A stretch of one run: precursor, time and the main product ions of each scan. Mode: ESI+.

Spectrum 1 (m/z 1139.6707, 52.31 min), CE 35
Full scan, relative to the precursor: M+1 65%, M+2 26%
over 10% | 1081.561 1121.591
up to 10% | 1010.564 1053.576 1082.669 1111.576 1122.711

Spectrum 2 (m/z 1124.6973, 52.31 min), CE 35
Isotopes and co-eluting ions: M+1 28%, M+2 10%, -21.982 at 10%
over 10% | 1065.658 1066.630 1105.674 1106.701
up to 10% | 994.583 995.586 1038.676 1067.608 1095.794 1096.677

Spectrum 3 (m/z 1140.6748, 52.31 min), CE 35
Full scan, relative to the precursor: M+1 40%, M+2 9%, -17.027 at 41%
over 10% | 1081.622 1082.592 1121.605 1122.622
up to 10% | 1010.606 1011.536 1053.682 1054.683 1083.576 1111.642 1112.580

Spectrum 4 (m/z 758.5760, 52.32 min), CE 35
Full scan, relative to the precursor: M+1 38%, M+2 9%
over 10% | 281.303 336.810 384.330 479.244 484.478 496.462 501.240 502.435 519.173 520.027 520.651 537.988 553.687 722.592 738.911 740.380 741.390 742.598

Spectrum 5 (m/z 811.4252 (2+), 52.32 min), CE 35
over 10% | 666.084 679.827 680.590 723.064 736.571 737.494 788.529 1164.581 1165.645
up to 10% | 722.393 728.234 787.833 793.214 801.651 1065.456 1066.509 1221.498 1222.578

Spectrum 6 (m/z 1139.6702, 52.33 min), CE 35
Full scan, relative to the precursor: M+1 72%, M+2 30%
over 10% | 1081.590 1121.579
up to 10% | 1010.560 1053.551 1082.578 1111.600 1122.609

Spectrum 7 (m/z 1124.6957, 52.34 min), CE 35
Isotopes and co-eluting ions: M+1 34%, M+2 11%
over 10% | 1065.782 1066.637 1106.668
up to 10% | 864.551 994.627 995.588 1038.710 1062.553 1067.696 1096.619 1105.825 1107.732

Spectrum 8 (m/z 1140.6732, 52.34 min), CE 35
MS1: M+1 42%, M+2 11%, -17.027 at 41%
over 10% | 1081.605 1082.596 1121.611 1122.600
up to 10% | 1010.538 1011.623 1053.549 1054.735 1083.683 1111.541 1112.600

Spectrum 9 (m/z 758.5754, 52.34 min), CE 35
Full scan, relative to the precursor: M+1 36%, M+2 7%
over 10% | 268.237 478.505 480.259 493.406 496.364 497.285 501.367 502.449 519.554 520.304 524.482 529.763 604.574 698.570 711.620 740.455 741.557 742.205

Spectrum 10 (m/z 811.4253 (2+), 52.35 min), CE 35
over 10% | 680.089 736.586 737.571 788.106 1164.577 1165.576
up to 10% | 665.792 666.489 681.058 722.349 723.096 789.155 793.117 801.646 994.438 1065.561 1221.539 1222.594

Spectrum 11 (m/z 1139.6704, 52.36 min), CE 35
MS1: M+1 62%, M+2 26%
over 10% | 1081.612 1121.607
up to 10% | 1010.636 1053.672 1082.659 1111.790 1122.760

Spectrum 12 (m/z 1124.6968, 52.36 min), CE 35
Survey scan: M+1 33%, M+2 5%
over 10% | 1065.660 1066.635 1105.673 1106.650
up to 10% | 864.565 994.542 995.563 1037.623 1038.591 1067.593 1095.715 1096.665

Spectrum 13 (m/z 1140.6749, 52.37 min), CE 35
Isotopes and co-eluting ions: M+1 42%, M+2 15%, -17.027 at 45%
over 10% | 1081.613 1082.611 1121.599 1122.602
up to 10% | 1010.599 1011.570 1053.580 1054.641 1083.646 1111.823 1112.738 1123.667

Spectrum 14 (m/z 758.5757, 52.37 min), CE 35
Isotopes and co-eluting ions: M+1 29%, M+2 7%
over 10% | 281.272 340.899 435.265 479.684 480.421 496.465 502.439 519.368 520.394 527.000 569.495 575.477 603.362 609.595 721.065 727.521 739.698 740.861

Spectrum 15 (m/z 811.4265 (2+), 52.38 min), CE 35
over 10% | 680.054 722.565 736.599 737.504 788.100 1164.593
up to 10% | 665.863 666.530 681.015 789.093 793.677 801.787 1065.485 1066.630 1165.538 1166.588 1221.603 1222.553

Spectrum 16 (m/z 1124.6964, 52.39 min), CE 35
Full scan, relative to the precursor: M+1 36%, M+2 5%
over 10% | 1065.751 1066.653 1106.691
up to 10% | 864.661 994.560 995.628 1038.890 1067.676 1096.645 1105.655

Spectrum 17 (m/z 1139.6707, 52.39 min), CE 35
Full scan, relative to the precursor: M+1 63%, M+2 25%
over 10% | 1081.622 1121.642
up to 10% | 1010.516 1053.690 1082.644 1111.626 1122.720

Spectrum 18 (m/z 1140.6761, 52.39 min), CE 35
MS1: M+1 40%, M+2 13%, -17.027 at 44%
over 10% | 1081.588 1082.596 1121.604 1122.611
up to 10% | 1010.596 1011.642 1054.574 1083.665 1111.604 1112.656

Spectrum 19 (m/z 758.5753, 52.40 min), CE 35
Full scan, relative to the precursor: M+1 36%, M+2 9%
over 10% | 280.964 333.373 388.941 446.537 478.302 479.334 480.410 496.282 501.704 502.496 520.140 547.315 618.425 666.127 684.584 722.288 740.328 741.687

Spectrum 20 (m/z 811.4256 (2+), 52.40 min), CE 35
over 10% | 680.070 722.620 736.589 737.500 788.143 1164.550
up to 10% | 665.811 666.584 681.041 727.628 788.968 793.582 801.771 1065.474 1066.435 1165.545 1221.597 1222.588

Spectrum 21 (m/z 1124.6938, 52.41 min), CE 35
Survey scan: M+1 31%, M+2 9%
over 10% | 1065.808 1066.687 1105.639 1106.679
up to 10% | 994.562 995.603 1037.620 1038.666 1067.688 1095.678 1096.724

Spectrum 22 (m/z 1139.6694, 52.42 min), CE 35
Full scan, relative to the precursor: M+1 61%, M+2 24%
over 10% | 1081.578 1121.600
up to 10% | 1010.590 1053.571 1082.699 1111.545 1122.620

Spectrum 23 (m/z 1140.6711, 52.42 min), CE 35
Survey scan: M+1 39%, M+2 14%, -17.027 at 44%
over 10% | 1081.660 1082.634 1121.649 1122.628
up to 10% | 915.575 1010.472 1011.648 1053.669 1054.622 1083.620 1111.606 1112.751 1123.577

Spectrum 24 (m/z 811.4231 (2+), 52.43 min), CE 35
over 10% | 666.152 680.125 722.662 736.638 737.504 788.452 1164.560
up to 10% | 681.145 787.829 789.266 793.234 794.118 801.816 1065.451 1066.470 1165.558 1166.633 1221.641

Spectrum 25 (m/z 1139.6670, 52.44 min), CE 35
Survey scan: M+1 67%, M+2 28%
over 10% | 1081.575 1121.609
up to 10% | 1010.522 1053.593 1082.634 1111.634 1122.609

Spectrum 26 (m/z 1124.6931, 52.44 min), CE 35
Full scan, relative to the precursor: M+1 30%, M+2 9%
over 10% | 1065.677 1066.665 1105.638 1106.645
up to 10% | 899.637 994.570 995.606 1037.660 1038.718 1067.623 1095.629 1096.709

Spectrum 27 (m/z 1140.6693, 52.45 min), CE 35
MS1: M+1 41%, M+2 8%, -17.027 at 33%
over 10% | 1081.628 1082.643 1121.653 1122.656
up to 10% | 1010.601 1011.617 1053.588 1054.630 1083.621 1111.691 1112.642

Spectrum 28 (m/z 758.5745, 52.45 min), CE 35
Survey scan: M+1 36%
over 10% | 250.849 390.235 425.326 449.987 479.357 480.373 485.549 496.416 502.425 519.487 520.391 537.491 538.226 591.928 670.685 698.067 700.937 740.711

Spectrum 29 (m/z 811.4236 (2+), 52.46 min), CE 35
over 10% | 666.123 679.831 680.570 736.589 737.490 788.157 1164.565 1165.589
up to 10% | 722.397 723.039 727.695 789.026 793.133 794.131 801.760 994.475 1065.513 1221.596

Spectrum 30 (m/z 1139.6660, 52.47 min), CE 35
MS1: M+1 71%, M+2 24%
over 10% | 1081.612 1121.606
up to 10% | 1010.548 1053.560 1082.707 1111.676 1122.555

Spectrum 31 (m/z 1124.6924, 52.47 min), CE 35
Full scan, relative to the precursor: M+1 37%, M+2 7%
over 10% | 1065.620 1066.655 1106.667
up to 10% | 864.530 994.654 995.614 1038.701 1067.647 1096.656 1105.645

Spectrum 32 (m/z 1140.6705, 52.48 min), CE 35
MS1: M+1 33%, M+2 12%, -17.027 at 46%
over 10% | 1081.587 1082.605 1121.639 1122.680
up to 10% | 1010.571 1011.557 1053.619 1054.649 1083.612 1112.702

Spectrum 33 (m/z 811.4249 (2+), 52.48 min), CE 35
over 10% | 666.058 679.842 680.467 722.606 736.600 737.485 788.112 1164.570
up to 10% | 789.097 793.198 793.998 802.133 994.481 1065.495 1066.507 1165.549 1221.557 1222.605

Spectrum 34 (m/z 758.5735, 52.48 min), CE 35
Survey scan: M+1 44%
over 10% | 281.148 295.303 340.887 429.958 445.109 478.371 479.436 489.538 496.315 502.394 503.431 505.511 520.525 627.478 660.163 667.464 698.181 740.007

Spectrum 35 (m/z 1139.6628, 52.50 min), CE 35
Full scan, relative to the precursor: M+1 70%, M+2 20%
over 10% | 1081.590 1121.595
up to 10% | 1010.587 1053.680 1082.571 1111.727 1122.695

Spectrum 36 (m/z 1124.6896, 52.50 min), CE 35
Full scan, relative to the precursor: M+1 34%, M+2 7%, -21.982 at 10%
over 10% | 1065.690 1066.671 1106.663
up to 10% | 994.604 995.626 1038.651 1067.612 1096.698 1105.617

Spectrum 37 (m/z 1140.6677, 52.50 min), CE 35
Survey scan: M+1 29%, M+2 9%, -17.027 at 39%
over 10% | 1081.627 1082.629 1121.624 1122.622
up to 10% | 1010.526 1011.617 1053.557 1054.645 1083.661 1112.633 1123.749

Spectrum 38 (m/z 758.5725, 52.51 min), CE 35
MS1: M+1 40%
over 10% | 428.818 478.365 480.441 496.470 502.511 518.792 519.449 520.327 533.411 534.416 552.285 553.469 567.289 607.748 701.115 725.324 740.666 742.145

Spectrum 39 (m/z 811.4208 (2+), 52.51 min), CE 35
over 10% | 680.107 680.991 722.600 736.602 737.499 788.170 1164.551
up to 10% | 665.795 666.595 728.020 789.132 793.571 801.694 994.466 1065.452 1066.546 1165.588 1221.574

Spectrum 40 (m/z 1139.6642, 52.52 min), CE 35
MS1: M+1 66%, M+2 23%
over 10% | 1081.588 1082.650 1121.593
up to 10% | 1010.602 1053.551 1111.602 1122.607

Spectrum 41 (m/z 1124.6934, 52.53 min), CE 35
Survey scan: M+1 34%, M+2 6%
over 10% | 1065.630 1066.626 1105.653 1106.638
up to 10% | 864.546 994.667 995.641 1037.595 1038.763 1067.667 1095.653 1096.709

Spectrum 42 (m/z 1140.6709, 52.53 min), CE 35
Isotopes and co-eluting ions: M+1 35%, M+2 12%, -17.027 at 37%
over 10% | 1081.692 1082.623 1121.655 1122.657
up to 10% | 1010.494 1011.620 1053.579 1054.698 1083.683 1111.577 1112.678

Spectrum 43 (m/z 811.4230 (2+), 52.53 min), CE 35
over 10% | 679.782 680.423 736.575 737.518 788.159 1164.540
up to 10% | 665.871 666.495 681.118 722.412 723.156 793.219 801.992 1065.490 1066.550 1165.552 1221.579 1222.585

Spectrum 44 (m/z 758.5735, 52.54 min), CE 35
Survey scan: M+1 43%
over 10% | 263.003 267.142 281.127 371.334 439.751 478.348 496.331 502.201 505.472 508.112 519.538 545.329 553.365 554.197 674.555 719.673 739.479 742.166

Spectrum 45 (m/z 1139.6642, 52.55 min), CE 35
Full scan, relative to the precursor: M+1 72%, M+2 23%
over 10% | 1081.574 1121.588
up to 10% | 1010.525 1053.516 1082.681 1111.638 1122.591

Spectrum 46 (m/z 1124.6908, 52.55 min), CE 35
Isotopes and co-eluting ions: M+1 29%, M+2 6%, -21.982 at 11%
over 10% | 1065.647 1066.642 1106.674
up to 10% | 864.605 994.627 995.623 1038.657 1067.615 1096.564 1105.633

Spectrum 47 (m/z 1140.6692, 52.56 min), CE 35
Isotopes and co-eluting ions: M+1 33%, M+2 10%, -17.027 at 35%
over 10% | 1081.654 1082.626 1121.590 1122.631
up to 10% | 1010.616 1011.657 1053.673 1054.616 1083.657 1111.559 1112.615

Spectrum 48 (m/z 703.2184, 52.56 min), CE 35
over 10% | 207.143 266.940 281.171 296.943 341.033 341.982 355.039 356.177 370.933 372.036 428.959 430.027 444.828 445.968 666.640 667.594 684.624 685.333

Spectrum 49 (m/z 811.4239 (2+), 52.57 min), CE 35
over 10% | 666.138 680.057 722.630 736.592 737.511 788.078 1164.587
up to 10% | 680.978 727.723 789.057 793.195 793.962 801.884 1065.488 1066.541 1165.552 1221.558 1222.552

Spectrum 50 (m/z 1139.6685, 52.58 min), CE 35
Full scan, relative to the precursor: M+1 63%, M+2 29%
over 10% | 1081.615 1121.643
up to 10% | 1010.475 1053.682 1082.695 1111.632 1122.749

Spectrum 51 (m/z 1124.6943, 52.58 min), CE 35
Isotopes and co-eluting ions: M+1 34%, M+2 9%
over 10% | 1065.642 1066.645 1105.673 1106.690
up to 10% | 863.479 864.544 994.611 995.562 1038.764 1067.744 1096.693

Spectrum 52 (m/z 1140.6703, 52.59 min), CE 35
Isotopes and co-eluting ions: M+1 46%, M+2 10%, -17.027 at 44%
over 10% | 1081.656 1082.649 1121.629 1122.642
up to 10% | 1010.582 1011.592 1054.634 1083.568 1111.630 1112.686 1123.697

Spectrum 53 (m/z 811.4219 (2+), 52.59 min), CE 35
over 10% | 666.126 679.837 680.573 722.639 736.574 737.503 788.143 1164.497 1165.511
up to 10% | 727.671 789.068 793.111 794.014 801.727 994.538 1065.487 1066.481 1221.583

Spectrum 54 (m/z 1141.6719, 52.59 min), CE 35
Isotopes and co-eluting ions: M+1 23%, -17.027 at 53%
over 10% | 1081.805 1082.612 1083.598 1122.611 1123.609
up to 10% | 1011.591 1012.531 1054.663 1055.611 1084.578 1112.659 1113.656

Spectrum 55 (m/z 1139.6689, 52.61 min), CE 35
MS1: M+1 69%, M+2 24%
over 10% | 1081.601 1121.621
up to 10% | 1010.483 1053.574 1082.705 1111.577 1122.644

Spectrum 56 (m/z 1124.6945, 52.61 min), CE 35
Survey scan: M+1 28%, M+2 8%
over 10% | 1065.636 1066.620 1105.622 1106.607
up to 10% | 863.558 864.488 994.668 995.652 1037.638 1038.661 1067.571 1095.627 1096.654

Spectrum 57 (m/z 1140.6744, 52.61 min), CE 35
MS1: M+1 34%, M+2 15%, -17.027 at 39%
over 10% | 1081.588 1082.592 1121.628 1122.614
up to 10% | 1010.643 1011.646 1053.547 1054.681 1083.631 1111.501 1112.574

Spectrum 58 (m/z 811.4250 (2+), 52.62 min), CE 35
over 10% | 666.043 680.109 722.722 736.323 737.144 787.848 788.620 793.259 1065.464 1164.534 1165.534
up to 10% | 680.989 728.113 794.147 801.677 1066.483 1221.566 1222.592

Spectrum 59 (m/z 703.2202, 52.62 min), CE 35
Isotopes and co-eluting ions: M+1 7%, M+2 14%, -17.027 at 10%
over 10% | 223.089 266.878 281.231 296.954 314.900 341.068 342.140 355.049 356.088 370.972 371.943 428.966 430.062 444.830 445.876 666.791 667.614 685.189

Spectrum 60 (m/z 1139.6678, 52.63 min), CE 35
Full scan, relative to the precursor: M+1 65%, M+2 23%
over 10% | 1081.611 1082.669 1121.626
up to 10% | 1010.589 1053.616 1111.670 1122.699

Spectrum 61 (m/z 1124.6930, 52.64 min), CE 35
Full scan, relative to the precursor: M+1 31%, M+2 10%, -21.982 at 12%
over 10% | 1065.696 1066.663 1105.706 1106.699
up to 10% | 863.535 994.593 995.628 1037.657 1038.735 1067.665 1095.733 1096.749

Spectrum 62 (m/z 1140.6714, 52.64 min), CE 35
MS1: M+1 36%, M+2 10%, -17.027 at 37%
over 10% | 1081.638 1082.595 1121.617 1122.614
up to 10% | 1010.596 1011.615 1053.567 1054.634 1083.626 1111.561 1112.643

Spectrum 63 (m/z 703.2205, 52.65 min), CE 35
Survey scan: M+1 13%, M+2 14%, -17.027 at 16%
over 10% | 267.046 281.185 314.679 335.349 341.102 342.019 354.948 356.086 370.937 371.862 429.009 430.093 444.851 446.007 666.788 667.534 684.478 685.352

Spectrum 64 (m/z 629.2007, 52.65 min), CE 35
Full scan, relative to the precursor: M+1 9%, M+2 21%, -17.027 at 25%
over 10% | 316.202 317.215 371.400 373.334 375.376 415.416 489.307 553.181 557.449 569.396 570.469 571.226 572.399 583.219 585.335 597.328 610.375 611.198

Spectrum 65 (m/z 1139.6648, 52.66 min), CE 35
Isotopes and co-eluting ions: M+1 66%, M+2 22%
over 10% | 1081.613 1121.596
up to 10% | 1010.572 1053.544 1082.674 1111.623 1122.635

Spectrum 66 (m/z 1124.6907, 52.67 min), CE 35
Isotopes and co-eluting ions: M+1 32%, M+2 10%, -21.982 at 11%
over 10% | 1065.663 1066.664 1106.682
up to 10% | 994.573 995.573 1038.700 1067.714 1096.639 1105.664

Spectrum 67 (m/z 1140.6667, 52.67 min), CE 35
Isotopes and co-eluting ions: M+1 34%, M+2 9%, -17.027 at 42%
over 10% | 1081.629 1082.614 1121.650 1122.660
up to 10% | 1010.614 1011.684 1053.667 1054.560 1083.710 1111.644 1112.632 1123.751

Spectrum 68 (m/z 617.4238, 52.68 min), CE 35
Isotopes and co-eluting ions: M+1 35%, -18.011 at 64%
over 10% | 221.121 525.291 598.452 599.437
up to 10% | 225.086 233.094 261.219 285.227 287.332 299.209 364.133 422.345 431.328 459.330 507.344 511.287 543.509 581.409

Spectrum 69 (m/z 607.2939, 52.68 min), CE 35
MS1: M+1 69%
over 10% | 547.317 548.344
up to 10% | 395.272 575.294 579.335

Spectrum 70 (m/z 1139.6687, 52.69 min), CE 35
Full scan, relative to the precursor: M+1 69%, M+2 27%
over 10% | 1081.573 1121.590
up to 10% | 1010.547 1053.596 1082.562 1111.617 1122.718

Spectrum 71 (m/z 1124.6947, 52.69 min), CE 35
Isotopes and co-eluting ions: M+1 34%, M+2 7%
over 10% | 1065.638 1066.632 1105.830 1106.699
up to 10% | 994.565 995.623 1038.618 1067.686 1096.605

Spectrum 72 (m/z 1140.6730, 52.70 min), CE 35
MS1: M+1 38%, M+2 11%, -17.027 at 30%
over 10% | 1081.616 1082.614 1121.609 1122.602
up to 10% | 1010.626 1011.594 1053.765 1054.623 1083.597 1111.577 1112.597

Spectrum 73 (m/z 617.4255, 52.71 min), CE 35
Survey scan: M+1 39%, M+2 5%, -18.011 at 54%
over 10% | 221.072 524.614 525.351 581.247 598.532 599.473
up to 10% | 207.243 225.212 247.210 261.052 299.249 364.434 377.384 391.442 431.284 507.377 511.375 543.375

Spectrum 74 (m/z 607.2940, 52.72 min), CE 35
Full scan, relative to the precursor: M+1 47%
over 10% | 547.296 548.282
up to 10% | 395.295 575.323 576.325 579.281

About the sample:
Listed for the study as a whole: Allium tuberosum, Allium fistulosum x Allium tuberosum, Allium fistulosum, blank sample
Acquired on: LTQ-FT (Thermo Fisher Scientific)
Sample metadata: cultivar: Kinumidori; tissue: leaf; organism: Allium tuberosum
Project: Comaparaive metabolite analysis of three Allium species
